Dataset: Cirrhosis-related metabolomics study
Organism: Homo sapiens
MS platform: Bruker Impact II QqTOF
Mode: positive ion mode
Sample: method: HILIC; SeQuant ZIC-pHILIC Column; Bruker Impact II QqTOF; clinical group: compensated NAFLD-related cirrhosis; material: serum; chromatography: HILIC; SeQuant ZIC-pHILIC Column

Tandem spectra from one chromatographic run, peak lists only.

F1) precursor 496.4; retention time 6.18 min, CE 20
86.1:377
104.1:6978
105.1:350
184.1:10000
185.1:555
478.3:582
494.3:314
496.3:9946

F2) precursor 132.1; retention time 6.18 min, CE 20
72.0:5454
73.1:10000
86.1:2900
90.1:6074
114.1:2949

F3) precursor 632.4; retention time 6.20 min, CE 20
385.3:10000
403.3:7012
520.4:6045
561.4:5269
579.4:5269

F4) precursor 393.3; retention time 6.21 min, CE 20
155.0:10000

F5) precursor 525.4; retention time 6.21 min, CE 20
86.1:395
104.1:8186
105.1:708
184.1:10000
185.1:977
506.4:644
522.4:1454
523.4:3651
525.4:5096

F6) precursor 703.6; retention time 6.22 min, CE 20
184.1:10000
185.1:707
701.6:1079
703.6:4575

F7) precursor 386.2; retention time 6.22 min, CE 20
386.2:10000

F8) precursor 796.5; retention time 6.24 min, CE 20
184.1:1035
496.3:10000
497.4:2045

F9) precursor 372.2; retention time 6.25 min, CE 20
372.2:10000

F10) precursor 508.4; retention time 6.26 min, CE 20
104.1:10000
184.1:8516
508.3:2311
508.4:4302

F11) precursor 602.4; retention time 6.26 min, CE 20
355.3:6943
373.3:10000
409.3:5935

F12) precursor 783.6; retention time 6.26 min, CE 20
184.1:10000
496.3:596
783.6:3179

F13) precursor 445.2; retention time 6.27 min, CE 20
147.1:1532
299.1:10000
300.1:2375

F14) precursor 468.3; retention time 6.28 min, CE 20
86.1:569
104.1:5132
184.1:6680
185.1:478
412.3:1379
414.3:2024
415.3:754
430.3:765
432.3:1501
450.3:870
466.3:528
468.3:10000

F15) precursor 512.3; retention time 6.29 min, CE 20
104.1:6553
184.1:5972
494.3:707
510.4:4141
512.3:10000

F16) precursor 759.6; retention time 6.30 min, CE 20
184.1:10000
185.1:513
759.6:6042

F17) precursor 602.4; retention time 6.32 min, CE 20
355.3:5269
373.3:10000
374.3:4116
409.3:3916

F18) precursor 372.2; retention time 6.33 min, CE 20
372.2:10000

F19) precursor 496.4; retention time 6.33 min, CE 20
86.1:350
104.1:7090
105.1:365
184.1:9849
185.1:529
478.3:579
494.3:306
496.3:10000

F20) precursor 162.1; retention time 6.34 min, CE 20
100.1:10000

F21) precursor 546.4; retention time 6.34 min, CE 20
104.1:7217
105.1:558
184.1:6436
185.1:563
526.3:380
544.3:10000
546.4:5991

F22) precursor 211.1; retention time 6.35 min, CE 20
72.1:10000

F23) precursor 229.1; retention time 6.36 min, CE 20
85.0:1276
95.1:1420
103.0:3000
109.0:10000

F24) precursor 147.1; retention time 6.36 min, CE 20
87.0:10000

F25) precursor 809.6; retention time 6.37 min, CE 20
184.1:10000
496.3:2162
806.6:3567
807.6:3223
809.6:2817

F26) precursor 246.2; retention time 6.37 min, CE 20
246.2:10000

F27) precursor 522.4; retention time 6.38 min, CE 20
86.1:377
104.1:7563
105.1:385
184.1:10000
185.1:562
520.3:5811
522.4:4189

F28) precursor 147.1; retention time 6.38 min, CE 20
87.0:10000

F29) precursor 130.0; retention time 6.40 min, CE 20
73.1:10000

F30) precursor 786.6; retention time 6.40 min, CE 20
184.1:10000
185.1:1129
414.3:1162
783.6:1342
784.6:7686
786.6:9478

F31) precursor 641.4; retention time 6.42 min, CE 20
430.3:4517
432.3:4297
448.3:10000
449.3:5127
450.3:4114
624.4:7124

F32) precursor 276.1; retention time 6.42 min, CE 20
276.1:10000

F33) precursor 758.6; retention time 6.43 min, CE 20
184.1:8438
185.1:455
756.6:408
758.6:10000

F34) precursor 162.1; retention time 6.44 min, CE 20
100.1:10000
162.1:5381

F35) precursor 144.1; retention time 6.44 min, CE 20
70.1:7935
87.0:3831
98.1:10000

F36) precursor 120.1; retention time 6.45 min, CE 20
120.1:10000

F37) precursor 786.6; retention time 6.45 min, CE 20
184.1:10000
185.1:591
414.3:1049
783.6:1212
784.6:6060
786.6:8086

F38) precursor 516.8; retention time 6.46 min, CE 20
86.1:517
104.1:9048
184.1:10000
502.3:1066

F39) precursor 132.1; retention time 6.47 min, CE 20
73.1:10000

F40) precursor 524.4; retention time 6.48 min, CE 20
86.1:435
104.1:8584
105.1:573
184.1:10000
185.1:797
504.4:343
506.4:474
521.3:463
522.4:7588
524.4:9644

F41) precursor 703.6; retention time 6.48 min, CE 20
184.1:10000
185.1:619
701.6:1238
703.6:3999

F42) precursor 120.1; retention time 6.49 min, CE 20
120.1:10000

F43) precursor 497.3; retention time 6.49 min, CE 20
86.1:405
104.1:7375
105.1:362
184.1:10000
185.1:609
478.3:576
497.4:3261

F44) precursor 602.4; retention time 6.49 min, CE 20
355.3:6870
356.3:2915
373.3:10000
374.3:3120
549.3:2458
585.3:2471
602.4:3352

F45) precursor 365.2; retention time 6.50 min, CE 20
86.1:3840
128.1:10000
203.1:3687
245.2:5244
365.2:2793

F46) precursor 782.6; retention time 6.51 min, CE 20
184.1:10000
496.3:559
780.6:820
782.6:6177

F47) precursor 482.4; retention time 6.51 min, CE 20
104.1:10000
184.1:3777
337.3:1047
341.3:1221
412.3:4724
413.3:1298
430.3:2150
448.3:1226
466.3:4231
467.3:1019
480.4:3650
482.3:7344
482.4:4641

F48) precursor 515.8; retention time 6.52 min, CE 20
86.1:941
104.1:8311
184.1:10000
337.3:451
459.3:627
502.3:853
509.8:445
513.3:1749

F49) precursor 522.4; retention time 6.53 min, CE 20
86.1:319
104.1:7495
105.1:396
184.1:10000
185.1:507
520.3:5581
522.4:4065

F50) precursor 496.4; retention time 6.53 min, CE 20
86.1:404
104.1:7368
105.1:410
184.1:9585
185.1:525
478.3:568
496.3:10000

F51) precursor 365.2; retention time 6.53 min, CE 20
86.1:3701
128.1:10000
203.1:2280
245.2:8408
281.2:1580
365.2:2308

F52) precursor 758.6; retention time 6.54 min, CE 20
184.1:7832
185.1:304
756.6:417
758.6:10000

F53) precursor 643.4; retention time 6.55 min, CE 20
414.3:8979
415.3:2830
432.3:10000
433.3:2683
448.3:6128
450.3:3494
624.3:3394
626.4:4634
627.4:2092
643.4:3091

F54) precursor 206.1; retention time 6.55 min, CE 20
206.1:10000

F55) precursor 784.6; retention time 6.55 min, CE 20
184.1:10000
185.1:623
414.3:652
782.6:5737
784.6:6030

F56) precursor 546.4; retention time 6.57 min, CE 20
104.1:7280
184.1:7095
544.3:10000
546.4:6421

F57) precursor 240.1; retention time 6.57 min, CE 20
240.1:10000

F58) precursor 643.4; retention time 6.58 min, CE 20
414.3:10000
415.3:2942
432.3:5903
433.3:2097
448.3:5166
450.3:3250
608.4:1715
624.3:2003
626.4:4751
627.4:1581
643.4:3291

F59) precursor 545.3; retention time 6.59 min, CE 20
104.1:10000
184.1:8444
356.0:600
526.3:597
543.3:503
545.4:4560

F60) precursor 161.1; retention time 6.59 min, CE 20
72.1:10000
100.1:3840

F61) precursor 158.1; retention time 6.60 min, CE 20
72.1:10000

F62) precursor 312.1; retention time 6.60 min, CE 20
91.1:2003
180.1:10000

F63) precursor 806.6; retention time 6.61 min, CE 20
184.1:10000
496.3:2566
806.6:7715

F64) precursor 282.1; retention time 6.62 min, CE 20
73.0:8447
282.1:10000

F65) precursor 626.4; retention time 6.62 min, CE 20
89.1:1724
414.3:10000
415.3:3171
432.3:4680
450.3:3022
626.4:2878

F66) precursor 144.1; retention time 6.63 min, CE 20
70.1:5859
98.1:10000

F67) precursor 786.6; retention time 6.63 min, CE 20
184.1:10000
185.1:559
783.6:1431
784.6:7432
786.6:9292

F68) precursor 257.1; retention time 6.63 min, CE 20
108.0:6338
257.1:10000

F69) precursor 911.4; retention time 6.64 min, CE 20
496.3:7695
497.4:2891
911.5:10000

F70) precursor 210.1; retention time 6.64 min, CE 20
136.1:10000

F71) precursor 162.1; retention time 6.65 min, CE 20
72.1:10000
100.1:4111

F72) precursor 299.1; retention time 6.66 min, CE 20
136.1:1584
255.1:2769
299.1:10000

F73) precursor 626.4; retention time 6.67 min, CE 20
414.3:10000
415.3:2698
432.3:3291
433.3:1373
450.3:2737
451.3:893
590.3:759
608.4:1002
626.4:3142

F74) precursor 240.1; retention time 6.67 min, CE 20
240.1:10000
